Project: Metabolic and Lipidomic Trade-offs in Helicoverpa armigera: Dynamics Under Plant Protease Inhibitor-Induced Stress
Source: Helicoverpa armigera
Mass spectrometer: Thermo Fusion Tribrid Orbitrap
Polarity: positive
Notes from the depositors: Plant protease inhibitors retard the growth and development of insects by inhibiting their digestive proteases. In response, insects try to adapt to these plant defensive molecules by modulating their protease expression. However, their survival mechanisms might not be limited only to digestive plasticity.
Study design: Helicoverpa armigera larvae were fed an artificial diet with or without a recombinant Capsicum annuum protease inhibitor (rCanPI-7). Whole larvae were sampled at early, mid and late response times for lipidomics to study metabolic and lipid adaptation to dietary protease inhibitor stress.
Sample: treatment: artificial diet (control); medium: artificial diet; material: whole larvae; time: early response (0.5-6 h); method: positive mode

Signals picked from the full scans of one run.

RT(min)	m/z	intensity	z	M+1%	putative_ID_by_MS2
14.90	575.503	1.8e6	-	-	C37H67O4+
14.90	218.695	1.7e6	2	21
14.93	926.817	1.3e7	1	69	TG 56:5, C59H104O6 [M+NH4]+
14.93	900.854	2.8e6	1	61
14.93	874.722	2.4e6	1	58
14.99	874.748	7.9e6	1	60
14.99	905.756	4.9e6	1	55
14.99	900.749	4.1e6	1	58
14.99	900.735	1.8e6	1	62
14.99	810.756	1.6e6	1	56
15.02	888.802	4.9e7	1	61	TG 53:3, C56H102O6 [M+NH4]+
15.02	862.787	3.4e7	1	64
15.02	914.817	1.2e7	1	79	TG 55:4, C58H104O6 [M+NH4]+
15.02	836.771	1.0e7	1	56	TG 49:1, C52H98O6 [M+NH4]+
15.02	879.741	7.4e6	1	48	C55H100O6 [M+Na]+
15.10	850.786	8.9e7	1	57
15.13	876.801	4.5e8	1	58	TG 52:2, C55H102O6 [M+NH4]+
15.13	824.771	6.7e6	1	60
15.13	877.754	2.2e6	1	32
15.13	902.764	2.2e6	1	58
15.16	876.762	4.8e6	1	53
15.16	902.774	2.0e6	-	-
15.16	876.738	1.4e6	1	63
15.19	902.816	2.9e8	1	61	TG 54:3, C57H104O6 [M+NH4]+
15.19	928.832	3.3e7	1	63	TG 56:4, C59H106O6 [M+NH4]+
15.19	750.734	3.4e6	1	58	C48H96NO4+
15.19	882.760	2.9e6	-	-
15.19	876.852	2.1e6	-	-
15.22	954.848	1.7e6	1	74	TG 58:5, C61H108O6 [M+NH4]+
15.28	864.802	1.4e7	1	59
15.28	907.772	3.6e6	1	66
15.31	890.817	3.0e7	1	60
15.31	916.832	1.6e7	1	70	TG 55:3, C58H106O6 [M+NH4]+
15.31	881.756	5.9e6	-	-	C55H102NaO6+
15.31	942.848	2.1e6	1	69	TG 57:4, C60H108O6 [M+NH4]+
15.31	838.786	1.9e6	1	53	TG 49:0, C52H100O6 [M+NH4]+
15.42	904.831	1.5e8	1	60	TG 54:2, C57H106O6 [M+NH4]+
15.42	878.815	1.5e8	1	52	TG 52:1, C55H104O6 [M+NH4]+
15.42	853.806	4.6e6	1	31
15.45	930.848	6.0e7	1	63
15.45	909.788	3.6e6	1	66	C57H106O6 [M+Na]+
15.45	778.765	3.5e6	1	51
15.45	883.772	2.8e6	1	63	C55H104O6 [M+Na]+
15.45	935.803	1.3e6	1	71
15.48	956.864	1.9e7	1	70	TG 58:4, C61H110O6 [M+NH4]+
15.54	892.833	1.0e7	1	61	TG 53:1, C56H106O6 [M+NH4]+
15.57	918.848	1.4e7	1	66	TG 55:2, C58H108O6 [M+NH4]+
15.57	944.864	4.4e6	1	67	TG 57:3, C60H110O6 [M+NH4]+
15.60	970.880	5.5e6	1	69	TG 59:4, C62H112O6 [M+NH4]+
15.69	906.847	4.5e7	1	53	TG 54:1, C57H108O6 [M+NH4]+
15.69	911.803	2.3e6	1	65
15.72	932.864	6.1e7	1	61	TG 56:2, C59H110O6 [M+NH4]+
15.72	958.880	3.4e7	1	70	TG 58:3, C61H112O6 [M+NH4]+
15.75	984.895	1.4e7	1	75	TG 60:4, C63H114O6 [M+NH4]+
15.75	937.819	3.3e6	1	63	C59H110O6 [M+Na]+
15.75	963.835	2.1e6	1	68	C61H112O6 [M+Na]+
15.78	806.796	2.7e6	1	55
15.84	920.864	6.3e6	1	64
15.87	972.895	1.2e7	1	69	TG 59:3, C62H114O6 [M+NH4]+
15.87	946.880	1.0e7	1	65	TG 57:2, C60H112O6 [M+NH4]+
15.90	998.911	1.3e6	1	76	TG 61:4, C64H116O6 [M+NH4]+
15.99	934.879	2.6e7	1	62
15.99	939.835	2.4e6	1	69
16.02	960.895	3.6e7	1	69	TG 58:2, C61H114O6 [M+NH4]+
16.02	986.911	2.3e7	1	70	TG 60:3, C63H116O6 [M+NH4]+
16.05	965.850	4.4e6	1	66
16.05	1012.927	2.7e6	1	89	TG 62:4, C65H118O6 [M+NH4]+
16.05	991.866	2.4e6	1	67	C63H116O6 [M+Na]+
16.11	834.827	3.5e6	1	59
16.14	974.911	6.6e6	1	69	TG 59:2, C62H116O6 [M+NH4]+
16.14	948.895	5.5e6	1	65	TG 57:1, C60H114O6 [M+NH4]+
16.17	1000.927	1.8e6	1	79	TG 61:3, C64H118O6 [M+NH4]+
16.29	962.911	1.6e7	1	65	TG 58:1, C61H116O6 [M+NH4]+
16.29	988.926	9.3e6	1	69	TG 60:2, C63H118O6 [M+NH4]+
16.29	967.866	3.2e6	1	65	C61H116NaO6+
16.33	1014.942	2.4e6	1	82	TG 62:3, C65H120O6 [M+NH4]+
16.33	993.881	1.7e6	1	67	C63H118NaO6+
16.48	976.927	2.1e6	1	68	TG 59:1, C62H118O6 [M+NH4]+
16.63	990.942	2.4e6	1	66	TG 60:1, C63H120O6 [M+NH4]+
16.69	1016.958	1.8e6	1	75
